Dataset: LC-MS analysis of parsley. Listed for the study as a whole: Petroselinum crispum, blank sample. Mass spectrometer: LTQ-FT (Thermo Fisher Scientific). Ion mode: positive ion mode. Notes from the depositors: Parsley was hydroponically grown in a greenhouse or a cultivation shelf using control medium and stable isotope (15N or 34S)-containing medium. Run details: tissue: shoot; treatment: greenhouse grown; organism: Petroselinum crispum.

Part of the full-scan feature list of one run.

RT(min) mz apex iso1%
31.34 385.0880 1.2e4 -
31.34 325.1489 1.1e4 -
31.37 364.1597 1.6e5 -
31.37 300.1649 2.8e4 -
31.37 840.3118 2.7e4 -
31.41 392.1902 1.9e4 -
31.41 294.2637 9.6e3 -
31.45 506.1865 1.3e5 -
31.45 450.1967 2.6e4 -
31.45 298.1855 1.9e4 -
31.45 528.1687 1.9e4 -
31.50 413.2011 1.6e5 17
31.50 281.1592 3.8e4 -
31.50 409.1449 2.3e4 -
31.50 424.2543 2.1e4 -
31.50 416.2103 1.3e4 -
31.66 339.0917 8.9e4 11
31.66 520.2953 3.6e4 -
31.66 404.1007 3.3e4 -
31.66 321.0818 2.6e4 -
31.66 421.1272 2.3e4 -
31.66 472.2057 2.0e4 -
31.66 473.1580 1.8e4 -
31.66 493.2673 1.7e4 -
31.66 310.1497 1.5e4 -
31.76 314.1807 1.2e5 -
31.76 546.2212 1.1e5 30
31.76 342.2118 8.9e4 15
31.76 386.2015 4.5e4 -
31.76 348.1284 3.2e4 -
31.76 335.1098 2.1e4 -
31.76 325.1845 1.5e4 -
31.82 504.2059 3.7e4 -
31.82 584.1758 2.6e4 -
31.82 616.2450 2.4e4 -
31.82 413.1641 2.1e4 -
31.82 581.2073 2.0e4 -
31.82 842.3485 2.0e4 -
31.82 368.1548 1.7e4 -
31.82 451.1213 1.3e4 -
31.86 545.1967 2.1e4 -
31.86 500.2353 1.9e4 -
31.86 500.1747 1.7e4 -
31.86 354.1753 1.7e4 -
31.86 207.1587 9.7e3 -
31.92 332.1334 6.7e4 18
31.92 353.1333 4.0e4 20
31.92 528.1712 3.1e4 -
31.92 456.1431 2.6e4 -
31.92 361.1488 2.5e4 -
31.92 422.2374 2.0e4 -
31.92 396.2219 9.9e3 -
31.98 282.1543 3.8e4 -
31.98 469.2288 3.7e4 33
31.98 312.1646 2.2e4 -
31.98 423.1819 1.4e4 -
31.98 296.1700 9.9e3 -
32.05 668.3323 1.4e5 29
32.05 446.2586 7.1e4 14
32.05 418.2279 6.9e4 16
32.05 696.3630 5.8e4 -
32.05 689.2616 5.6e4 -
32.05 476.1572 3.7e4 -
32.05 352.1959 3.4e4 -
32.05 238.0707 2.3e4 -
32.05 622.2006 1.5e4 -
32.05 305.1592 1.1e4 -
32.05 282.1180 9.8e3 -
32.11 480.1708 1.6e5 24
32.11 368.1909 5.0e4 37
32.11 362.1807 1.9e4 -
32.11 342.1750 1.7e4 -
32.11 445.1324 1.5e4 -
32.18 466.1549 1.8e5 17
32.18 339.2007 4.5e4 -
32.18 254.0869 4.4e4 -
32.18 478.1110 3.2e4 -
32.18 514.2495 3.1e4 -
32.18 428.2119 2.8e4 -
32.18 219.0498 1.7e4 -
32.18 452.1917 1.7e4 -
32.18 620.2581 1.3e4 -
32.18 242.1231 1.0e4 -
32.25 413.2012 5.7e4 -
32.25 360.1491 1.8e4 -
32.32 323.1697 1.1e5 -
32.32 376.1597 3.0e4 -
32.32 425.1237 2.9e4 -
32.32 341.1224 2.2e4 -
32.32 620.2467 1.6e4 -
32.32 410.1664 1.4e4 -
32.37 369.1572 1.7e5 -
32.37 414.1961 8.5e4 30
32.37 404.1940 7.7e4 -
32.37 382.2071 6.3e4 -
32.37 589.2151 2.8e4 -
32.37 476.2686 2.5e4 -
32.37 340.1948 1.5e4 -
32.43 467.2095 1.7e5 -
32.43 283.1749 6.4e4 -
